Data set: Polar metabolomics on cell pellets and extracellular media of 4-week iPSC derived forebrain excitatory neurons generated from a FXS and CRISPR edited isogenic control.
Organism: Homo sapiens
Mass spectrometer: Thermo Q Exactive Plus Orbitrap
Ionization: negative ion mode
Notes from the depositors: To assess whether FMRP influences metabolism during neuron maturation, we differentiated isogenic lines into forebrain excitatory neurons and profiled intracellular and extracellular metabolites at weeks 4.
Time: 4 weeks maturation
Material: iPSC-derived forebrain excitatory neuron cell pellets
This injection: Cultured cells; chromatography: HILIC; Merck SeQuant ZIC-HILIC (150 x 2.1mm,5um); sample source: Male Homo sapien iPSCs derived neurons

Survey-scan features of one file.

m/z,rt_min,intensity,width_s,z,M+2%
157.051,5.85,3.4e5,7,-,-
130.040,5.85,3.1e5,6,-,-
93.045,5.85,2.6e5,19,-,-
144.056,5.85,1.8e5,7,-,-
189.040,5.85,1.8e5,20,-,-
177.077,5.85,1.7e5,36,-,-
144.045,5.85,1.5e5,30,-,-
160.051,5.85,1.4e5,19,-,-
265.057,5.85,1.4e5,11,-,-
377.048,5.85,1.2e5,10,-,-
213.089,5.85,1.1e5,7,-,-
190.073,5.85,1.1e5,20,-,-
210.078,5.85,1.0e5,17,-,-
203.067,5.85,9.7e4,19,-,-
212.094,5.85,9.3e4,4,-,-
322.009,5.85,7.9e4,10,-,-
119.060,5.85,7.8e4,40,-,-
406.127,5.85,7.6e4,10,-,-
156.056,5.85,7.4e4,27,-,-
299.066,5.85,6.7e4,23,-,-
158.071,5.85,6.4e4,13,-,-
241.038,5.85,6.0e4,14,-,-
199.073,5.85,5.5e4,13,-,-
135.030,5.87,7.6e4,9,-,-
160.062,5.87,6.0e4,7,-,-
200.057,5.87,5.9e4,29,-,-
78.958,5.87,5.8e4,49,-,-
320.011,5.90,9.3e4,12,-,-
338.073,5.92,1.6e5,14,1,-
242.078,5.92,8.8e4,14,-,-
113.060,5.92,5.7e4,26,-,-
494.076,5.92,5.6e4,22,-,-
207.545,5.94,4.7e5,40,2,-
438.080,5.97,2.9e5,16,-,-
130.040,5.99,1.9e5,6,-,-
418.103,5.99,1.1e5,23,-,-
460.062,6.02,9.6e4,13,-,-
194.905,6.02,8.8e4,30,-,-
155.045,6.04,2.6e5,25,-,-
158.126,6.04,8.5e4,105,-,-
130.092,6.04,8.1e4,7,-,-
196.062,6.04,6.8e4,17,-,-
130.040,6.06,3.4e5,7,-,-
108.019,6.06,2.2e5,7,-,-
201.077,6.06,1.3e5,50,-,-
119.024,6.06,1.1e5,39,-,-
116.024,6.06,1.0e5,23,-,-
178.061,6.06,8.8e4,6,-,-
174.066,6.06,8.3e4,20,-,-
108.038,6.06,7.9e4,27,-,-
165.077,6.06,7.3e4,25,-,-
120.019,6.06,7.1e4,22,-,-
135.067,6.06,7.1e4,14,-,-
89.013,6.06,6.9e4,20,-,-
98.035,6.06,6.6e4,23,-,-
205.073,6.06,6.6e4,17,-,-
151.062,6.06,6.3e4,7,-,-
188.057,6.06,6.0e4,19,-,-
174.078,6.06,5.6e4,20,-,-
155.035,6.06,5.6e4,13,-,-
158.035,6.06,5.5e4,17,-,-
204.089,6.09,4.6e5,43,1,-
162.959,6.09,1.7e5,33,-,-
80.010,6.09,1.1e5,46,-,-
139.975,6.11,6.4e4,90,-,-
228.932,6.14,9.5e4,18,-,-
243.062,6.14,8.5e4,19,1,-
122.966,6.19,8.8e4,27,-,-
74.992,6.19,7.3e4,35,-,-
183.067,6.19,7.0e4,23,-,-
212.094,6.19,6.4e4,23,-,-
100.003,6.19,5.6e4,52,-,-
255.133,6.21,2.5e5,9,1,-
116.065,6.21,1.6e5,17,-,-
290.037,6.21,1.3e5,12,-,-
127.075,6.21,1.0e5,56,-,-
116.060,6.21,7.2e4,11,-,-
156.063,6.21,7.1e4,12,-,-
130.022,6.21,6.0e4,24,-,-
194.939,6.23,8.1e4,37,-,-
116.110,6.23,7.8e4,7,-,-
262.029,6.23,7.6e4,10,-,-
137.986,6.23,6.9e4,26,-,-
116.076,6.26,2.3e5,7,-,-
167.057,6.26,7.6e4,56,-,-
253.117,6.28,1.6e5,7,1,-
206.046,6.28,7.6e4,29,-,-
116.066,6.30,2.9e5,9,-,-
125.035,6.30,2.9e5,27,-,-
134.864,6.30,6.3e4,18,-,-
95.979,6.33,3.3e5,64,-,-
116.082,6.33,9.7e4,7,-,-
294.994,6.33,8.2e4,30,-,-
121.087,6.35,4.3e5,20,-,-
260.013,6.35,1.6e5,15,-,-
152.995,6.38,2.9e5,23,-,-
186.113,6.38,8.5e4,39,-,-
117.054,6.38,7.9e4,98,-,-
238.031,6.38,6.4e4,7,-,-
130.093,6.38,5.8e4,6,-,-
128.009,6.40,2.8e5,6,-,-
117.067,6.40,2.2e5,19,-,-
232.026,6.40,1.0e5,13,-,-
236.005,6.40,9.3e4,40,-,-
357.066,6.40,8.1e4,13,1,-
220.146,6.40,6.8e4,10,-,-
170.101,6.40,6.1e4,6,-,-
397.058,6.40,5.9e4,10,1,-
99.044,6.40,5.9e4,46,-,-
291.094,6.42,1.3e5,13,-,-
173.056,6.42,1.1e5,24,-,-
134.972,6.42,1.0e5,21,-,-
326.188,6.42,8.0e4,66,1,-
282.085,6.42,6.0e4,17,-,-
122.975,6.45,4.2e5,93,-,-
154.047,6.45,2.0e5,21,-,-
140.985,6.45,1.9e5,38,-,-
215.103,6.45,1.8e5,21,-,-
152.001,6.45,1.7e5,27,-,-
339.200,6.45,1.6e5,67,-,-
172.046,6.45,1.2e5,31,-,-
254.008,6.45,6.9e4,14,-,-
113.060,6.45,6.8e4,49,-,-
115.052,6.47,4.5e5,7,-,-
147.067,6.47,3.6e5,6,-,-
114.094,6.47,2.8e5,9,-,-
219.098,6.47,2.7e5,26,-,-
189.077,6.47,2.4e5,56,-,-
198.078,6.47,2.4e5,6,-,-
173.957,6.47,2.4e5,62,-,-
187.097,6.47,1.8e5,16,-,-
216.088,6.47,1.7e5,28,-,-
225.089,6.47,1.6e5,4,-,-
200.093,6.47,1.5e5,6,-,-
140.071,6.47,1.5e5,90,-,-
158.045,6.47,1.3e5,20,-,-
114.042,6.47,1.3e5,13,-,-
228.089,6.47,1.1e5,4,-,-
135.970,6.47,1.1e5,113,-,-
226.073,6.47,1.0e5,4,-,-
259.130,6.47,8.6e4,33,-,-
244.084,6.47,8.5e4,4,-,-
255.100,6.47,8.2e4,3,-,-
177.040,6.47,7.6e4,10,-,-
215.093,6.47,7.3e4,21,-,-
242.104,6.47,7.2e4,3,-,-
243.100,6.47,7.0e4,4,-,-
269.116,6.47,6.8e4,4,-,-
239.105,6.47,6.8e4,4,-,-
240.089,6.47,6.7e4,3,-,-
223.073,6.47,6.3e4,4,-,-
205.092,6.47,6.1e4,10,-,-
206.067,6.47,5.9e4,10,-,-
229.072,6.47,5.8e4,7,-,-
215.056,6.47,5.7e4,6,-,-
269.099,6.48,8.3e4,13,1,-
155.001,6.49,3.2e5,21,-,-
114.047,6.49,2.6e5,7,-,-
288.022,6.49,2.4e5,18,-,-
116.076,6.49,2.0e5,6,-,-
174.954,6.49,1.3e5,64,-,-
139.006,6.49,1.0e5,33,-,-
185.027,6.49,7.4e4,30,-,-
279.099,6.49,6.5e4,17,-,-
156.943,6.49,6.2e4,39,-,-
105.018,6.52,2.2e5,24,-,-
297.153,6.52,2.1e5,63,-,-
116.927,6.52,1.4e5,75,-,-
116.067,6.52,1.3e5,11,-,-
96.984,6.52,8.6e4,37,-,-
77.968,6.52,8.5e4,86,-,-
163.039,6.52,6.3e4,9,-,-
79.956,6.52,5.6e4,6,-,-
294.135,6.52,5.5e4,27,-,-
114.094,6.54,4.3e5,16,-,-
96.976,6.54,3.4e5,66,-,-
254.015,6.54,3.3e5,59,1,-
116.075,6.54,2.2e5,10,-,-
118.050,6.54,1.8e5,46,-,-
136.990,6.54,1.4e5,26,-,-
210.043,6.54,1.4e5,18,-,-
103.998,6.54,1.2e5,63,-,-
200.023,6.54,1.1e5,21,-,-
146.965,6.54,9.9e4,27,-,-
255.110,6.54,9.6e4,18,-,-
145.061,6.54,8.8e4,18,-,-
162.055,6.54,6.8e4,7,-,-
276.932,6.54,6.7e4,6,-,-
104.034,6.54,5.9e4,11,-,-
280.026,6.54,5.6e4,14,-,-
226.012,6.54,5.6e4,11,-,-
99.007,6.57,3.1e5,26,-,-
149.044,6.57,2.7e5,26,-,-
221.154,6.57,1.7e5,50,-,-
168.033,6.57,9.8e4,21,-,-
131.045,6.57,8.9e4,16,-,-
306.120,6.57,8.7e4,10,-,-
137.986,6.57,8.4e4,26,-,-
379.087,6.57,7.6e4,13,1,-
94.037,6.57,7.6e4,10,-,-
